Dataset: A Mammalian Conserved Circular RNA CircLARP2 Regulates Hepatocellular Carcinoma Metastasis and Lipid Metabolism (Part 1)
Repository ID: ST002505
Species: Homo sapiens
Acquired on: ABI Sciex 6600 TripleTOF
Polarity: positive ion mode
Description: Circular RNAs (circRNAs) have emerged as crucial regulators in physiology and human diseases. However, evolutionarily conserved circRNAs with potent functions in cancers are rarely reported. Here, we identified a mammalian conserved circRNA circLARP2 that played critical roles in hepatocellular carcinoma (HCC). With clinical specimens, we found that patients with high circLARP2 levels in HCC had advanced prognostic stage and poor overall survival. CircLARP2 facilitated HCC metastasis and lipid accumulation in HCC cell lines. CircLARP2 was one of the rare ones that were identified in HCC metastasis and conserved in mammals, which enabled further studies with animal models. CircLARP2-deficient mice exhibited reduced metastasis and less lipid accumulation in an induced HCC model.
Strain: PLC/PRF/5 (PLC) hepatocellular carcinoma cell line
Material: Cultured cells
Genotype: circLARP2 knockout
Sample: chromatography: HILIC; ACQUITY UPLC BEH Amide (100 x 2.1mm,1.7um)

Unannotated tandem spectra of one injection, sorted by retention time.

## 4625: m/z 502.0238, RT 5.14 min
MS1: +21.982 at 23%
(104.995) 703, (160.030) 501, (174.014) 2895, (186.991) 1313, (195.996) 3134,
(256.022) 2937, (268.996) 793, (277.996) 9999, (338.021) 1097, (359.991) 828

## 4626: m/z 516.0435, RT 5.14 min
(104.991) 3098, (105.994) 542, (186.995) 9999, (187.999) 4353, (268.998) 9345,
(270.002) 7978

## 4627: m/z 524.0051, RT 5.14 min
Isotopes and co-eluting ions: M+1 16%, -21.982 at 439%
(104.997) 731, (105.994) 244, (120.963) 244, (186.997) 1218, (187.996) 487,
(195.998) 3352, (268.991) 1218, (269.993) 1218, (271.007) 244, (277.137) 487,
(277.146) 244, (277.989) 9999, (282.941) 244, (360.002) 2348, (441.994) 487,
(442.011) 487

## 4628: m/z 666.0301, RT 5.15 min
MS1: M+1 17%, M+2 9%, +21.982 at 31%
(104.991) 223, (160.030) 287, (186.995) 776, (195.994) 223, (256.024) 521,
(268.998) 2041, (277.996) 3921, (324.036) 541, (338.021) 4116, (360.004) 6576,
(420.022) 572, (432.997) 438, (442.009) 9999, (488.030) 223, (502.008) 466,
(524.010) 3545, (606.018) 400

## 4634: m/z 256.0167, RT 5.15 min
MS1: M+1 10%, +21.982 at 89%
(84.964) 698, (104.987) 1047, (112.961) 1047, (174.016) 9999, (195.998) 5180

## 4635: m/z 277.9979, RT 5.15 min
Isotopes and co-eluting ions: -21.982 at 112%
(84.962) 3000, (112.953) 1500, (174.019) 1500, (195.994) 9999

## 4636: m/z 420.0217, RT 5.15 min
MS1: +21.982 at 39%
(104.991) 2719, (174.014) 9418, (186.997) 1346, (195.998) 9999, (256.015) 2390,
(277.996) 5468

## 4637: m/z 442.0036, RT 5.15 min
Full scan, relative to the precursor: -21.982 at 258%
(104.985) 575, (174.005) 288, (174.025) 288, (186.989) 288, (196.000) 9999,
(278.008) 4033

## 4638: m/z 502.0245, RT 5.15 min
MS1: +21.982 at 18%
(104.992) 580, (174.016) 2339, (186.997) 946, (195.994) 2381, (256.017) 1795,
(268.994) 255, (278.001) 9999, (338.013) 707, (359.999) 888

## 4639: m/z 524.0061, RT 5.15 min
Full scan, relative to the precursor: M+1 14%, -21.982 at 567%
(174.012) 206, (195.996) 2822, (269.001) 206, (277.994) 9999, (359.999) 1867,
(442.000) 206

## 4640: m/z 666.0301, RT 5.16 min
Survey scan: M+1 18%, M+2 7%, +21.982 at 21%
(186.997) 360, (195.994) 336, (256.020) 402, (268.998) 1304, (277.994) 2763,
(324.047) 272, (338.018) 4133, (360.002) 3723, (420.028) 526, (442.009) 9999,
(502.021) 289, (524.007) 3235, (605.997) 259

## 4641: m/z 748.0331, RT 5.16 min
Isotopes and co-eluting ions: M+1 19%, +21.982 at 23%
(269.003) 633, (277.994) 787, (338.013) 1005, (360.004) 1542, (420.022) 627,
(433.012) 638, (442.006) 6806, (502.030) 970, (524.007) 9999, (606.018) 2900,
(688.024) 337

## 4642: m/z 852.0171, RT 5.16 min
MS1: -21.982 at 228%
(269.001) 271, (277.999) 339, (278.022) 204, (338.023) 204, (360.002) 644,
(433.000) 204, (442.006) 3806, (515.010) 204, (515.032) 204, (522.383) 271,
(524.007) 8300, (606.015) 9999, (688.009) 2805, (770.017) 829

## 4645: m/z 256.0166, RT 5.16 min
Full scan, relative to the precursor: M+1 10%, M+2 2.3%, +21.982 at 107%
(84.964) 508, (104.994) 1271, (112.959) 763, (112.967) 508, (174.014) 9999,
(195.994) 5131

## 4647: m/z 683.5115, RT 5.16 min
(104.989) 1631, (186.999) 4660, (195.996) 815, (268.996) 9999, (271.003) 1631,
(277.989) 1631, (278.008) 4331, (350.988) 815, (351.012) 815, (359.991) 3261,
(432.985) 1631, (433.009) 1631, (433.998) 815, (436.011) 815, (436.037) 815,
(441.961) 815, (442.000) 4057, (442.050) 815, (514.959) 815, (515.006) 815,
(515.026) 815, (523.965) 1631, (524.029) 4057, (524.978) 1631, (605.963) 815,
(605.987) 3261, (606.025) 1631

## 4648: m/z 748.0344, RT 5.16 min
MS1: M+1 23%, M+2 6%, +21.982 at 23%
(186.999) 213, (268.998) 734, (277.999) 650, (338.010) 1141, (360.007) 1492,
(420.013) 523, (433.009) 340, (442.006) 7016, (502.030) 1064, (515.006) 229,
(524.007) 9999, (584.013) 226, (606.015) 2968, (688.016) 416

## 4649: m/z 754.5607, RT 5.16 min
(104.994) 749, (186.993) 1787, (269.001) 9999, (269.997) 316, (270.006) 237,
(278.001) 394, (338.016) 964, (351.007) 1154, (359.983) 558, (360.004) 895,
(433.003) 6703, (434.003) 316, (442.009) 2359, (443.005) 237, (502.015) 469,
(514.997) 3955, (515.064) 230, (515.992) 237, (523.997) 3857, (524.985) 237,
(525.011) 316, (584.043) 237, (597.009) 638, (606.001) 4467, (607.008) 316,
(607.022) 316, (607.032) 316, (679.019) 394, (688.016) 2739, (688.990) 237

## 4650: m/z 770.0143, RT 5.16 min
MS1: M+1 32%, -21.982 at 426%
(268.998) 217, (277.996) 1043, (360.007) 2125, (442.003) 9623, (524.003) 9999,
(606.008) 3532, (688.020) 426, (688.061) 249

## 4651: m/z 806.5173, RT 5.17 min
(104.991) 1230, (186.993) 2459, (268.172) 615, (269.008) 9999, (278.001) 615,
(350.996) 1230, (359.991) 1230, (433.000) 6205, (433.047) 615, (434.015) 615,
(442.011) 3073, (514.975) 1830, (515.010) 6191, (515.045) 1830, (515.061) 615,
(516.002) 615, (516.021) 615, (524.013) 3059, (524.048) 1844, (582.055) 615,
(582.096) 615, (596.985) 615, (597.019) 1844, (605.983) 4655, (606.004) 6103,
(606.028) 7714, (607.018) 615, (679.008) 1230, (686.075) 615, (687.983) 2445,
(688.016) 4670, (688.039) 3410, (688.057) 1830, (769.974) 2445, (770.056) 3059,
(771.031) 1230

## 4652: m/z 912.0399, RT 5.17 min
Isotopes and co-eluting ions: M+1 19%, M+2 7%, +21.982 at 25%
(268.984) 205, (268.994) 232, (433.003) 277, (441.991) 531, (502.012) 269,
(514.994) 346, (524.010) 2961, (584.009) 527, (606.015) 4250, (688.013) 9999,
(770.021) 2236, (852.013) 1116

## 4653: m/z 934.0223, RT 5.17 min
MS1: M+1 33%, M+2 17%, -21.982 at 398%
(269.008) 338, (432.994) 254, (433.012) 254, (441.997) 1346, (442.020) 1116,
(514.997) 423, (524.013) 4421, (606.001) 9999, (688.020) 8398, (761.001) 254,
(770.009) 5512, (852.004) 1511, (852.132) 252

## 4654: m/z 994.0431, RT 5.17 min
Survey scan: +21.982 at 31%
(433.017) 383, (442.009) 303, (515.010) 713, (524.010) 629, (597.016) 208,
(606.015) 3283, (666.003) 288, (688.020) 3498, (770.025) 9999, (852.033) 3991,
(934.024) 2717

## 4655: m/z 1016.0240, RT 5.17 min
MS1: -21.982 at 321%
(186.997) 211, (269.005) 211, (359.996) 211, (432.994) 352, (442.000) 352,
(514.991) 350, (524.003) 1700, (597.006) 211, (606.011) 3742, (679.005) 282,
(679.030) 211, (688.002) 9999, (770.021) 7109, (843.041) 211, (852.004) 7577,
(934.033) 2605, (934.101) 206, (1016.019) 402

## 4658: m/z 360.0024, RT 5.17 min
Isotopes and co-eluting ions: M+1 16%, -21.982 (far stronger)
(195.996) 9999

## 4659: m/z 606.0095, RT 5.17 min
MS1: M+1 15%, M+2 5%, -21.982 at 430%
(195.996) 730, (277.998) 9999, (360.001) 7055, (441.999) 3510, (523.990) 330,
(524.035) 289

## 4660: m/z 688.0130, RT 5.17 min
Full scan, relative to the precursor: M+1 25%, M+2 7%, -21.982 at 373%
(195.992) 377, (277.993) 2231, (360.001) 3520, (442.005) 9999, (524.009) 2954,
(605.996) 275

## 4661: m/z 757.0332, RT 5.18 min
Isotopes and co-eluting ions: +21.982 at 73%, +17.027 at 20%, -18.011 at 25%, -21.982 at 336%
(104.988) 879, (187.001) 4392, (268.171) 879, (268.993) 8178, (270.011) 1758,
(277.979) 879, (278.008) 2636, (278.992) 879, (338.031) 879, (350.990) 1758,
(360.006) 2636, (428.968) 2636, (432.996) 6904, (433.020) 2636, (433.040) 1758,
(442.005) 3515, (450.996) 7719, (451.029) 3493, (510.935) 2636, (510.976) 2636,
(511.021) 1758, (514.999) 5000, (515.022) 6547, (516.011) 1758, (523.990) 3515,
(524.025) 2636, (533.009) 9018, (593.063) 1758, (606.000) 2636, (606.024) 1758,
(607.010) 1758, (615.013) 9999, (687.979) 1758, (688.026) 3515, (696.990) 1758,
(697.024) 2636

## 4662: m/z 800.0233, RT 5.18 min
(104.989) 3332, (186.999) 3332, (268.993) 9999, (324.028) 3332, (351.006) 9999,
(359.988) 3332, (428.979) 3332, (432.993) 6664, (433.011) 6664, (433.023) 6664,
(434.009) 6664, (441.990) 3332, (442.014) 6664, (450.996) 3332, (454.977) 3332,
(456.005) 3332, (494.036) 9999, (494.052) 3332, (514.990) 6664, (515.018) 3332,
(515.038) 3332, (516.011) 6664, (523.996) 6664, (532.986) 3332, (533.012) 3332,
(537.994) 3332, (554.037) 3332, (576.012) 3332, (597.008) 3332, (605.990) 6664,
(614.979) 3332, (614.999) 3332, (619.961) 3332, (696.998) 6664, (778.995) 6664,
(779.026) 6664

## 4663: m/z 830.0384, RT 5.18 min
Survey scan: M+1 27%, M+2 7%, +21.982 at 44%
(268.998) 404, (278.005) 203, (338.025) 389, (359.980) 257, (359.998) 393,
(432.990) 682, (441.993) 2707, (502.027) 951, (515.003) 679, (524.009) 5961,
(584.019) 496, (606.007) 9999, (688.012) 2903, (770.016) 566

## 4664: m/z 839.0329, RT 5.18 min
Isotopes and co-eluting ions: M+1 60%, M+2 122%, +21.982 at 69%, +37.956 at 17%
(104.996) 2180, (186.985) 1454, (187.003) 2907, (268.996) 8910, (338.031) 1454,
(351.001) 2180, (351.999) 1454, (433.008) 9999, (434.009) 1454, (442.002) 2907,
(450.996) 2907, (502.014) 1454, (510.954) 1454, (514.980) 3615, (515.009) 4809,
(515.050) 1454, (516.014) 3632, (524.003) 2180, (524.015) 3891, (532.983) 2907,
(533.009) 2180, (597.012) 2907, (597.043) 1454, (598.029) 2180, (606.028) 4326,
(607.007) 1454, (615.010) 7958, (615.041) 5571, (678.989) 2180, (679.011) 2907,
(688.015) 3632, (688.049) 2907, (697.009) 8734, (769.997) 2180, (778.995) 2907,
(779.034) 4326
